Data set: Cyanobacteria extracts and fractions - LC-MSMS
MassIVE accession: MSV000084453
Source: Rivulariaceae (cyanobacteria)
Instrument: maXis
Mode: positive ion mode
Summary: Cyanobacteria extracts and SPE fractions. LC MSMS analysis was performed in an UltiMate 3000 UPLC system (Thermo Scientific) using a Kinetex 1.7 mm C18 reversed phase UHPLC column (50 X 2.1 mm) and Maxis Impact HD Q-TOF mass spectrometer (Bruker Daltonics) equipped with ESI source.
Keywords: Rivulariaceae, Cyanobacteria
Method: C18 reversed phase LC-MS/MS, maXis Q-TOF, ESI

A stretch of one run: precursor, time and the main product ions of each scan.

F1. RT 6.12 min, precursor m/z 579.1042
S (50-100%):
577.3792
M (10-50%):
147.0410, 149.0200, 167.0314, 299.0467, 359.0195, 474.9973, 476.9988, 577.3049
W (0-10%):
73.0100, 89.0268, 148.0424, 150.0179, 168.0352, 225.0256, 239.0786, 240.0787, 281.0314, 300.0499, 341.0111, 343.0053, 400.9765, 418.9886, 419.9900, 420.9855, 476.0015, 477.9984, 576.4171

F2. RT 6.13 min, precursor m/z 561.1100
S (50-100%):
561.1097
M (10-50%):
559.1300
W (0-10%):
69.0313, 149.0191, 223.0445, 225.0232, 281.0350, 294.2979, 299.0531, 301.0499, 318.0225, 349.3479, 377.1934, 380.3871, 381.3933, 404.4007, 405.3909, 406.4010, 504.4876, 505.4895, 553.7165, 558.2866, 558.3509, 558.5432, 559.2870, 559.3726, 559.5468

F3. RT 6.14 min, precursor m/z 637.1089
S (50-100%):
637.1089
W (0-10%):
318.0253, 319.0245, 327.0265, 328.0276, 619.0969, 620.0953, 621.0919, 634.1569, 635.1464

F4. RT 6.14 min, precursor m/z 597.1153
S (50-100%):
223.0452, 225.0255, 299.0488, 344.9656, 359.0198, 418.9883
M (10-50%):
73.0101, 147.0402, 149.0201, 167.0321, 207.0132, 224.0464, 226.0264, 281.0365, 284.9954, 300.0514, 326.9562, 341.0072, 345.9685, 360.0188, 361.0178, 400.9771, 401.9781, 415.0305, 416.0291, 419.9898, 474.9990, 476.0015

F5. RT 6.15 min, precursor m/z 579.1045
S (50-100%):
577.3796
M (10-50%):
577.3123
W (0-10%):
97.0342, 147.0401, 149.0177, 167.0321, 207.0126, 225.0292, 299.0473, 317.1950, 434.2867, 447.1551, 471.3690, 517.3592, 547.3412, 548.3458, 576.2859, 576.4125, 576.4840, 577.0875

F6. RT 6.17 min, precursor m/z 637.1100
S (50-100%):
637.1094
W (0-10%):
149.0172, 299.0377, 357.0572, 361.0164, 440.7553, 502.2018, 505.2344, 518.2664, 562.0903, 567.3666, 619.0894, 619.1545, 622.0958, 633.4546, 634.1569, 634.4277, 635.1417, 635.2989, 635.4045, 635.4448

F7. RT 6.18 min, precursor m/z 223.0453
S (50-100%):
190.9788, 207.0132, 208.9917
M (10-50%):
73.0107, 189.0002, 191.9811, 208.0224, 210.9891
W (0-10%):
132.9328, 162.9453

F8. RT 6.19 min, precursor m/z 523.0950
S (50-100%):
73.0102, 400.9776, 402.9585, 418.9898
M (10-50%):
91.0240, 149.0201, 167.0326, 225.0257, 299.0494, 344.9686, 384.9464, 401.9791, 403.9589, 404.9376, 405.9390, 419.9879, 420.9837, 458.9675, 459.9681, 460.9647
W (0-10%):
74.0101, 147.0392, 223.0474, 226.0277, 386.9290, 421.9943, 422.9477, 521.3488

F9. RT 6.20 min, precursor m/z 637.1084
S (50-100%):
637.1096
M (10-50%):
634.1495, 635.1487
W (0-10%):
305.2249, 347.1999, 355.1881, 359.2087, 447.2032, 498.0166, 519.2587, 546.9415, 550.2213, 563.1331, 568.2509, 570.0623, 575.5420, 602.0427, 604.2951, 605.3013, 616.3262, 619.1028, 619.3932, 620.1027, 634.3202, 634.4170, 635.3156, 635.4252, 635.5030

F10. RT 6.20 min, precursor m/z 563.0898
S (50-100%):
561.1132, 563.0947
M (10-50%):
504.4846, 505.4904, 560.1337, 560.3832, 561.3359, 561.3813
W (0-10%):
73.0103, 160.0694, 163.0089, 219.0822, 283.2413, 294.3029, 299.0545, 317.1951, 329.1867, 338.1541, 360.2059, 406.3090, 434.1823, 435.2141, 470.2350, 475.4702, 507.0154, 527.0090, 560.4417

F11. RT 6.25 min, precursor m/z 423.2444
S (50-100%):
115.0569, 423.2442
M (10-50%):
70.0283
W (0-10%):
116.0602, 141.0445, 188.9811, 233.0640, 267.2261, 301.1925, 313.1931, 342.2167, 355.2210, 362.2299, 363.3240, 367.1737, 371.4399, 387.3326, 405.3438, 420.3558, 421.2311

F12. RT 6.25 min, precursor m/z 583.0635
S (50-100%):
534.9683, 535.9684
M (10-50%):
460.9455, 461.9480, 478.9564, 518.9345, 519.9376, 536.9609, 537.9590, 552.9756
W (0-10%):
73.0105, 149.0185, 167.0339, 266.9808, 284.9960, 285.9946, 462.9397, 479.9600, 480.9497, 481.9510, 520.9327, 521.9319, 538.9558, 553.9804, 554.9785, 558.0229, 567.0638, 580.3972

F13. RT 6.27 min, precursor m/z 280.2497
S (50-100%):
95.0534, 109.0702
M (10-50%):
67.0191, 69.0319, 79.0231, 81.0352, 83.0507, 91.0207, 93.0365, 97.0337, 97.0695, 100.0431, 105.0382, 107.0543, 114.0614, 119.0568, 121.0724, 123.0884, 128.0784, 133.0734, 135.0890, 139.0855, 142.0927, 147.0911, 149.1066, 189.1428, 263.2236, 266.9817

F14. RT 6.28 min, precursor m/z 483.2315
S (50-100%):
140.9893
M (10-50%):
480.3094, 481.3582, 483.2292
W (0-10%):
71.0125, 96.0126, 105.0363, 116.0810, 128.0422, 129.0703, 133.0745, 141.9928, 142.9821, 144.0756, 154.0610, 156.0763, 182.0694, 225.0155, 233.0188, 319.1477, 335.1841, 421.3367, 425.3656, 426.3721, 439.2035, 459.1995, 464.2782, 481.3231

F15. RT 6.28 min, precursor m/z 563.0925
S (50-100%):
561.1109, 563.0961
M (10-50%):
504.4815, 560.1251, 561.3739
W (0-10%):
83.0515, 121.0699, 151.0590, 185.0935, 208.0821, 221.1172, 241.1840, 294.3058, 295.3040, 346.1499, 400.9794, 418.2010, 463.2114, 505.4860, 506.5114, 508.0505, 509.0081, 534.2759, 534.3716, 547.4176, 549.2492, 560.3937, 561.3175

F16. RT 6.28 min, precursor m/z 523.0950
S (50-100%):
73.0107, 400.9786, 418.9878, 521.3546
M (10-50%):
91.0251, 140.0435, 140.9890, 147.0363, 149.0182, 167.0333, 167.0578, 210.0916, 225.0265, 294.2298, 401.9774, 402.9579, 403.9581, 404.9435, 405.9416, 419.9899, 420.9850, 421.2947, 421.9893, 458.9678, 520.2731, 520.3558, 521.2593, 521.3039

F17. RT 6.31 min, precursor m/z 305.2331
S (50-100%):
267.1540, 272.1859, 303.1686
M (10-50%):
84.9245, 107.0558, 130.9768, 173.1092, 217.1153, 224.0742, 246.1369, 246.1700, 248.1464, 274.1288, 275.1548, 285.1639, 288.1925

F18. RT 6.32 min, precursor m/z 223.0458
S (50-100%):
190.9804, 207.0135, 208.9922
M (10-50%):
169.0136, 180.9545, 191.9813, 208.0132, 209.0686, 209.9957
W (0-10%):
150.9931, 210.9778

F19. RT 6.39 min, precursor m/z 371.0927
S (50-100%):
284.9959
M (10-50%):
73.0106, 266.9843, 268.9644, 281.0368, 285.9967, 286.9935, 299.0490
W (0-10%):
91.0241, 147.0394, 149.0197, 150.9987, 167.0325, 169.0128, 225.0256, 250.9521, 265.0053, 267.9844, 269.9639, 270.9596, 282.0386, 283.0166, 284.0184, 300.0493, 301.0471, 303.0081, 355.0601, 356.0604

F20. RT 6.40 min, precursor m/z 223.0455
S (50-100%):
190.9801, 207.0130, 208.9926
M (10-50%):
208.0135, 209.9927
W (0-10%):
73.0108, 132.9859, 150.9994, 169.0123, 178.9437, 189.0009, 191.9818, 192.9780, 194.9757, 196.9541, 210.9898, 214.9670

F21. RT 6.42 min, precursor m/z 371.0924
S (50-100%):
266.9844, 284.9962
M (10-50%):
73.0104, 267.9846, 268.9653, 281.0374, 283.0178, 285.9969, 286.9945, 299.0491
W (0-10%):
91.0243, 149.0196, 150.9993, 167.0323, 169.0122, 225.0247, 250.9517, 265.0045, 269.9641, 270.9618, 282.0377, 284.0179, 300.0495, 301.0460, 303.0077, 355.0605

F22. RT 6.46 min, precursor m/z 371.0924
S (50-100%):
284.9963
M (10-50%):
73.0103, 266.9846, 267.9852, 268.9647, 281.0373, 283.0171, 285.9958, 286.9946, 299.0486
W (0-10%):
91.0243, 149.0193, 150.9982, 167.0327, 169.0097, 207.0122, 225.0267, 250.9521, 265.0037, 269.9634, 270.9633, 282.0363, 284.0163, 300.0516, 301.0458, 303.0073, 304.0059, 355.0644

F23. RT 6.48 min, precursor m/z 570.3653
S (50-100%):
570.3655
W (0-10%):
89.0260, 133.0582, 144.0500, 177.0918, 251.0263, 567.2590, 567.3542, 567.8560, 568.2615

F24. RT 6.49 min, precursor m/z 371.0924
S (50-100%):
284.9959
M (10-50%):
73.0109, 91.0249, 266.9845, 268.9661, 281.0375, 283.0183, 285.9964, 299.0488
W (0-10%):
149.0199, 150.9986, 167.0305, 169.0106, 225.0254, 248.9738, 250.9520, 265.0030, 267.9842, 269.9640, 270.9670, 286.9928, 300.0491, 301.0450, 303.0076, 304.0102, 355.0606, 356.0612, 357.0472

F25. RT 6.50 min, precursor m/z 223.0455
S (50-100%):
190.9804, 207.0128, 208.9926
M (10-50%):
208.0136, 209.9938
W (0-10%):
73.0103, 132.9865, 151.0008, 169.0101, 180.9597, 188.9993, 191.9806, 192.9803, 194.9746, 196.9558, 210.9901, 214.9677

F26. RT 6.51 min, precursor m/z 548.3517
S (50-100%):
548.3514
M (10-50%):
501.0742
W (0-10%):
133.0587, 166.0690, 177.0883, 251.0259, 279.0065, 297.0189, 298.0225, 315.0312, 316.0282, 353.0305, 371.0414, 372.0417, 485.1070, 486.1093, 487.1071, 489.1032, 502.0735, 503.0704, 504.0670, 505.0543, 519.0880, 520.0820, 521.2558, 545.3477, 545.3997, 545.8423

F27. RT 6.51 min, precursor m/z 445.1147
S (50-100%):
149.0192, 167.0323, 225.0255, 359.0201
M (10-50%):
73.0104, 91.0240, 147.0405, 207.0134, 226.0257, 251.0280, 252.0217, 253.0149, 260.0307, 261.0266, 324.9751, 341.0086, 342.0066, 342.9883, 360.0197, 361.0247
W (0-10%):
168.0350, 284.9988, 299.0543, 301.1636, 325.9787, 338.9907, 427.0736, 443.2331

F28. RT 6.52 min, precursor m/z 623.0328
S (50-100%):
540.0042, 623.0326
M (10-50%):
393.9633, 413.9695, 415.9647, 455.9832, 475.9896, 477.9851, 558.0149
W (0-10%):
289.9310, 331.9431, 351.9489, 457.9793, 541.0051

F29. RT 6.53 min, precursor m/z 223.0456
S (50-100%):
190.9799, 207.0125, 208.9930
M (10-50%):
208.0147, 209.9931, 210.9908
W (0-10%):
73.0086, 132.9888, 151.0000, 151.9989, 162.9470, 169.0121, 188.1016, 189.0022, 191.9790, 192.9737, 194.9780, 196.9551, 196.9799, 198.9710, 214.9682, 217.0578

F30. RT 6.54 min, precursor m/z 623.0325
S (50-100%):
540.0034, 623.0319
M (10-50%):
393.9628, 413.9696, 455.9843, 475.9898, 477.9859, 558.0145
W (0-10%):
289.9310, 291.9261, 331.9432, 351.9498, 353.9479, 415.9656, 457.9787, 478.9825, 541.0074

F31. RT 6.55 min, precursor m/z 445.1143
S (50-100%):
359.0195
M (10-50%):
73.0114, 147.0396, 149.0167, 167.0314, 224.0461, 225.0259, 251.0248, 284.9971, 324.9737, 341.0083, 342.0084, 342.9877, 343.9901, 344.9844, 360.0186, 361.0200
W (0-10%):
74.0110, 91.0252, 150.0202, 151.0173, 207.0144, 223.0465, 226.0263, 299.0456, 325.9707, 326.9677, 443.3251

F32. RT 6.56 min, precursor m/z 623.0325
S (50-100%):
540.0041, 623.0322
M (10-50%):
331.9435, 393.9628, 413.9699, 415.9657, 455.9818, 475.9900, 477.9854, 558.0158
W (0-10%):
269.9218, 287.9354, 289.9296, 333.9391, 351.9519, 353.9456, 373.9557, 395.9585, 457.9799, 478.9833, 541.0065, 559.0197

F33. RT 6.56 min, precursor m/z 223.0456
S (50-100%):
190.9798, 207.0128, 208.9914
M (10-50%):
208.0130, 209.9930, 210.9938
W (0-10%):
84.9255, 91.0252, 132.9852, 149.0215, 150.9980, 154.9958, 169.0106, 180.1070, 182.9741, 188.9974, 191.9788, 192.9789, 194.9758, 196.9566, 214.9675

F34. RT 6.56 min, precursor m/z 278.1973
S (50-100%):
151.0378, 166.0632
M (10-50%):
278.1977
W (0-10%):
134.0326, 150.0300, 152.0407, 167.0666

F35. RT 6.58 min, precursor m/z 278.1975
S (50-100%):
151.0376, 166.0628
M (10-50%):
278.1974
W (0-10%):
134.0333, 150.0297, 152.0407, 167.0663

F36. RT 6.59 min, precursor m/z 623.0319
S (50-100%):
540.0039, 623.0320
M (10-50%):
393.9635, 415.9674, 455.9824, 475.9891, 477.9851, 558.0151
W (0-10%):
289.9299, 331.9424, 351.9505, 413.9707, 457.9795, 541.0049

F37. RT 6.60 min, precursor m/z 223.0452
S (50-100%):
190.9806, 207.0130, 208.9923
M (10-50%):
130.9741, 169.0119, 192.9785, 209.9944, 210.9920
W (0-10%):
73.0100, 81.0347, 118.9714, 148.9873, 151.0027, 156.9958, 178.9812, 188.9996, 191.9805, 208.0123

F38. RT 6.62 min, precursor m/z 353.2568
S (50-100%):
351.2206
M (10-50%):
284.9961, 336.2004, 337.2025
W (0-10%):
73.0100, 81.0337, 98.0635, 100.0442, 111.9986, 124.0560, 125.0688, 130.9717, 135.0883, 149.1077, 159.0937, 166.9996, 211.0958, 212.0999, 266.9886, 268.9680, 286.0008, 293.1712, 303.0125, 308.2042, 311.1745, 323.2282, 334.9537, 353.2587

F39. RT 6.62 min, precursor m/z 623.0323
S (50-100%):
540.0038, 623.0322
M (10-50%):
393.9631, 413.9703, 415.9668, 455.9823, 475.9909, 477.9844, 558.0149
W (0-10%):
289.9307, 331.9417, 351.9500, 353.9480, 457.9796, 541.0068

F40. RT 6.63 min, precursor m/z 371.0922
S (50-100%):
201.0346, 257.1020, 284.9954, 313.1682
M (10-50%):
73.0103, 202.0374, 258.1040, 266.9854, 268.9648, 281.0397, 285.9959, 286.9947, 299.0483, 314.1716
W (0-10%):
91.0247, 149.0202, 151.0000, 167.0329, 229.1040, 259.1069, 265.0041, 267.9848, 270.9597, 283.0187, 300.0511, 303.0065, 315.1723, 355.0591

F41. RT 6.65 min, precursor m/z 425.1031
S (50-100%):
422.2845
M (10-50%):
338.2317, 351.2224, 423.2845, 425.0991
W (0-10%):
313.1901, 315.1526, 320.2166, 321.2200, 326.1393, 340.1820, 366.1956, 367.1751, 372.2063, 380.2313, 381.2323, 407.1545, 423.2385

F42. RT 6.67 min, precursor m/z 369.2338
S (50-100%):
201.0347, 257.1020, 313.1677
M (10-50%):
202.0360, 258.1046, 266.9848, 284.9970, 314.1704
W (0-10%):
147.0421, 149.0214, 150.9991, 167.0312, 229.1046, 241.0686, 259.1092, 268.9640, 281.0377, 283.0152, 284.0158, 285.1403, 285.9987, 299.0481, 303.0074, 311.1521, 337.1680, 351.2251, 355.0575, 367.2199

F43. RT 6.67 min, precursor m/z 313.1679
S (50-100%):
271.0938, 283.1304
M (10-50%):
225.0846, 240.1100, 253.0819, 257.1021, 285.1088, 313.1687
W (0-10%):
91.0217, 145.0727, 147.0524, 183.1168, 201.0363, 210.0590, 211.0710, 225.0242, 226.0898, 229.0783, 239.0979, 242.0804, 250.0959, 254.0871, 255.0963, 255.1334, 258.1057, 266.9866, 272.0962, 284.1320

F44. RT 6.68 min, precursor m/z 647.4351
S (50-100%):
647.4343
W (0-10%):
83.0514, 167.0318, 282.2431, 355.0611, 360.0202, 378.2548, 417.3031, 429.2289, 433.4415, 464.5487, 475.0032, 502.4833, 509.0309, 539.1453, 567.0715, 589.4285, 590.4306, 591.1297, 615.3845, 627.4030, 628.5247, 644.4439, 644.4839, 645.4141, 645.4586, 645.5944, 645.9175

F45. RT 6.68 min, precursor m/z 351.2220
S (50-100%):
351.2209
M (10-50%):
70.0297, 116.0416, 321.1777, 336.2036
W (0-10%):
95.0524, 161.0734, 225.2031, 230.1228, 265.1088, 293.1648, 308.2006, 310.3340, 337.2083, 338.2133

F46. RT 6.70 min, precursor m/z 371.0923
S (50-100%):
201.0359, 257.1008, 266.9845, 284.9960, 313.1664
M (10-50%):
73.0104, 202.0381, 258.1060, 267.9853, 268.9646, 270.9592, 281.0386, 283.0217, 285.9959, 286.9945, 299.0485, 303.0003, 314.1749
W (0-10%):
91.0233, 149.0157, 247.9144, 257.1388, 265.0095, 300.0468, 315.1776, 355.0595, 369.1861, 369.2854

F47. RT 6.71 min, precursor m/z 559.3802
S (50-100%):
559.3789
M (10-50%):
501.3764
W (0-10%):
201.1415, 206.9948, 224.0492, 236.0043, 260.0290, 327.0592, 354.1096, 442.2620, 493.1772, 499.1128, 500.1206, 502.0989, 502.3732, 515.0982, 524.4265, 556.4948, 557.2514, 557.3394, 557.3931

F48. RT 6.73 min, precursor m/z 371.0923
S (50-100%):
257.1018, 266.9835, 284.9953, 313.1680
M (10-50%):
73.0106, 149.0193, 167.0323, 201.0353, 202.0372, 258.1038, 267.9828, 268.9642, 281.0354, 283.0172, 285.9948, 286.9921, 299.0509, 300.0456, 303.0073, 314.1723
W (0-10%):
169.0130, 250.9531, 251.0351, 287.9963, 299.1734, 300.1847, 301.0446, 355.0569

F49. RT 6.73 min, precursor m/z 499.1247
S (50-100%):
499.1250
M (10-50%):
482.4579, 496.3098
W (0-10%):
95.0543, 209.1044, 231.0646, 236.1330, 283.0398, 301.0591, 322.3435, 367.1405, 382.1672, 383.1718, 386.1573, 410.1648, 437.2187, 443.2517, 445.2254, 459.2075, 464.4357, 465.2169, 467.2367, 496.4791, 496.8327, 497.2433, 497.3985

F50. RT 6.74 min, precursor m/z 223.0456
S (50-100%):
207.0129, 208.9942
M (10-50%):
123.0160, 151.0506, 166.0745, 190.9807, 209.9945
W (0-10%):
91.0246, 95.0519, 109.0084, 110.0079, 132.9857, 150.9974, 151.9994, 152.0538, 164.9672, 169.0070, 178.9417, 191.9804, 192.9592, 192.9814, 194.9765, 208.0133, 210.9884, 214.9698

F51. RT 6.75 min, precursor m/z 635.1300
S (50-100%):
635.1295
W (0-10%):
223.0462, 225.0357, 299.0461, 300.0491, 301.0493, 355.0591, 356.0609, 357.0581, 633.1418, 633.4553
